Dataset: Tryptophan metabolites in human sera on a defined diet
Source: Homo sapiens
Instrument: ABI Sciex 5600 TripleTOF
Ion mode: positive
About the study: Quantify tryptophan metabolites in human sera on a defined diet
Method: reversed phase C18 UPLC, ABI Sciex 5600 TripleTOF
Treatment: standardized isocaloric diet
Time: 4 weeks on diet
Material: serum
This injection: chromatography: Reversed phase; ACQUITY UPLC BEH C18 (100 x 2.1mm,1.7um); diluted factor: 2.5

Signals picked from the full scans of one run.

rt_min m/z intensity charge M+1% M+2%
6.44 130.077 3.0e2 - - -
6.44 151.125 2.8e2 - - -
6.44 198.140 2.5e2 - - -
6.44 161.112 1.1e2 - - -
6.44 172.118 7.1e1 - - -
6.44 95.056 6.4e1 - - -
6.44 199.120 6.2e1 - - -
6.44 68.998 5.6e1 - - -
6.44 83.055 5.0e1 - - -
6.44 158.170 4.7e1 - - -
6.48 217.129 5.6e2 - - -
6.48 391.328 5.2e2 - - -
6.48 392.332 4.7e2 - - -
6.48 100.964 4.3e2 - - -
6.48 279.124 3.7e2 - - -
6.48 215.149 3.2e2 - - -
6.48 99.977 2.3e2 - - -
6.48 355.151 2.2e2 - - -
6.48 134.084 2.2e2 - - -
6.48 131.979 2.2e2 - - -
6.48 128.981 1.9e2 - - -
6.48 355.114 1.7e2 - - -
6.48 235.195 1.7e2 - - -
6.48 237.137 1.6e2 - - -
6.48 177.106 1.6e2 - - -
6.48 271.293 1.6e2 - - -
6.48 223.155 1.5e2 - - -
6.48 171.163 1.5e2 - - -
6.48 110.069 1.4e2 - - -
6.48 200.094 1.4e2 - - -
6.48 111.053 1.2e2 - - -
6.48 153.071 1.1e2 - - -
6.48 196.933 1.1e2 - - -
6.48 132.014 1.1e2 - - -
6.48 96.052 9.6e1 - - -
6.48 150.109 6.4e1 - - -
6.48 116.080 6.4e1 - - -
6.52 129.080 3.7e2 - - -
6.52 153.106 3.1e2 - - -
6.52 153.141 2.2e2 - - -
6.52 72.942 1.9e2 - - -
6.52 128.080 1.1e2 - - -
6.52 144.078 7.8e1 - - -
6.52 135.056 7.2e1 - - -
6.52 79.005 5.3e1 - - -
6.52 98.067 5.2e1 - - -
6.56 124.096 4.0e2 - - -
6.56 219.144 3.2e2 - - -
6.56 107.094 2.2e2 - - -
6.56 170.135 1.9e2 - - -
6.56 100.083 1.4e2 - - -
6.59 236.193 5.2e2 - - -
6.59 203.074 2.9e2 - - -
6.59 251.152 2.6e2 - - -
6.59 139.088 2.6e2 - - -
6.59 211.121 2.3e2 - - -
6.59 157.112 1.9e2 - - -
6.59 413.315 1.9e2 - - -
6.59 249.135 1.8e2 - - -
6.59 221.140 1.7e2 - - -
6.59 384.342 1.7e2 - - -
6.59 167.933 1.6e2 - - -
6.59 172.114 1.6e2 - - -
6.59 158.134 1.4e2 - - -
6.59 90.953 1.1e2 - - -
6.59 138.068 1.1e2 - - -
6.59 193.937 7.7e1 - - -
6.59 104.079 7.5e1 - - -
6.59 91.512 7.5e1 - - -
6.59 131.129 6.7e1 - - -
6.59 185.002 4.7e1 - - -
6.63 166.103 2.3e2 - - -
6.63 125.107 2.0e2 - - -
6.63 149.073 1.3e2 - - -
6.63 121.075 9.1e1 - - -
6.63 107.058 7.3e1 - - -
6.67 158.018 1.3e2 - - -
6.67 253.207 8.4e1 - - -
6.67 102.964 8.1e1 - - -
6.67 216.149 7.3e1 - - -
6.67 197.934 7.0e1 - - -
6.67 175.130 6.1e1 - - -
6.71 109.110 4.2e2 - - -
6.71 193.104 2.4e2 - - -
6.71 421.287 2.2e2 - - -
6.71 195.086 6.9e1 - - -
6.71 123.128 5.6e1 - - -
6.75 325.259 5.4e2 - - -
6.75 327.116 5.2e2 - - -
6.75 97.975 4.2e2 - - -
6.75 231.201 3.2e2 - - -
6.75 167.122 2.6e2 - - -
6.75 135.092 2.3e2 - - -
6.75 139.089 1.9e2 - - -
6.75 235.192 1.7e2 - - -
6.75 225.133 1.6e2 - - -
6.75 270.308 1.1e2 - - -
6.75 179.090 9.9e1 - - -
6.75 190.125 9.8e1 - - -
6.75 141.082 9.2e1 - - -
6.75 136.125 8.7e1 - - -
6.75 177.072 8.3e1 - - -
6.75 219.124 7.3e1 - - -
6.75 215.111 5.4e1 - - -
6.79 183.120 5.3e2 - - -
6.79 137.108 2.4e2 - - -
6.79 119.096 1.8e2 - - -
6.79 165.106 1.1e2 - - -
6.79 185.135 1.0e2 - - -
6.82 113.973 4.7e2 - - -
6.82 223.119 4.7e2 - - -
6.82 128.963 4.5e2 - - -
6.82 241.171 4.4e2 - - -
6.82 369.394 4.0e2 - - -
6.82 205.107 3.7e2 - - -
6.82 151.090 3.3e2 - - -
6.82 156.981 3.3e2 - - -
6.82 227.153 2.7e2 - - -
6.82 243.143 2.7e2 - - -
6.82 313.178 2.7e2 - - -
6.82 267.152 2.6e2 - - -
6.82 149.107 2.5e2 - - -
6.82 91.062 2.3e2 - - -
6.82 361.225 2.1e2 - - -
6.82 235.121 1.8e2 - - -
6.82 177.108 1.6e2 - - -
6.82 154.981 1.6e2 - - -
6.82 113.069 1.3e2 - - -
6.82 140.000 1.3e2 - - -
6.82 169.140 1.2e2 - - -
6.82 197.104 1.2e2 - - -
6.82 86.066 1.2e2 - - -
6.82 269.166 1.2e2 - - -
6.82 93.076 1.1e2 - - -
6.82 165.079 1.0e2 - - -
6.82 162.012 1.0e2 - - -
6.82 100.120 8.7e1 - - -
6.86 139.124 1.7e2 - - -
6.86 121.112 1.5e2 - - -
6.86 103.965 6.0e1 - - -
6.90 371.144 2.2e2 - - -
6.90 195.118 1.3e2 - - -
6.90 218.048 1.3e2 - - -
6.90 253.130 9.8e1 - - -
6.90 87.949 9.0e1 - - -
6.90 123.110 7.1e1 - - -
6.90 163.055 5.7e1 - - -
6.90 249.217 5.0e1 - - -
6.94 142.979 1.7e2 - - -
6.94 191.956 6.4e1 - - -
6.94 72.085 4.6e1 - - -
6.94 133.112 4.3e1 - - -
6.98 335.163 5.7e2 - - -
6.98 229.165 3.8e2 - - -
6.98 251.213 3.5e2 - - -
6.98 241.093 2.1e2 - - -
6.98 279.188 1.9e2 - - -
6.98 193.102 1.8e2 - - -
6.98 132.016 1.6e2 - - -
6.98 110.970 1.5e2 - - -
6.98 225.280 1.4e2 - - -
6.98 102.021 1.4e2 - - -
6.98 209.138 1.4e2 - - -
6.98 171.097 1.4e2 - - -
6.98 213.134 1.3e2 - - -
6.98 138.992 1.2e2 - - -
6.98 183.094 1.2e2 - - -
6.98 200.118 1.1e2 - - -
6.98 239.151 1.0e2 - - -
6.98 125.975 1.0e2 - - -
6.98 110.018 9.7e1 - - -
6.98 143.121 9.3e1 - - -
6.98 95.057 9.0e1 - - -
6.98 237.138 8.7e1 - - -
6.98 225.982 8.5e1 - - -
6.98 105.079 7.6e1 - - -
6.98 122.091 7.0e1 - - -
6.98 91.512 6.8e1 - - -
6.98 245.917 6.6e1 - - -
6.98 392.335 6.3e1 - - -
6.98 79.060 5.7e1 - - -
6.98 118.949 5.4e1 - - -
6.98 74.942 4.9e1 - - -
6.98 87.050 4.6e1 - - -
7.02 310.236 5.9e2 - - -
7.02 69.049 1.7e2 - - -
7.02 149.059 1.2e2 - - -
7.02 74.065 6.9e1 - - -
7.02 185.110 6.7e1 - - -
7.02 184.902 4.9e1 - - -
7.05 391.278 2.7e2 - - -
7.05 178.141 1.1e2 - - -
7.05 147.129 6.1e1 - - -
7.09 153.142 2.1e2 - - -
7.09 82.020 5.5e1 - - -
7.09 255.258 5.1e1 - - -
7.17 178.100 7.6e1 - - -
7.21 199.115 5.2e2 - - -
7.21 118.133 5.0e2 - - -
7.21 149.038 4.7e2 - - -
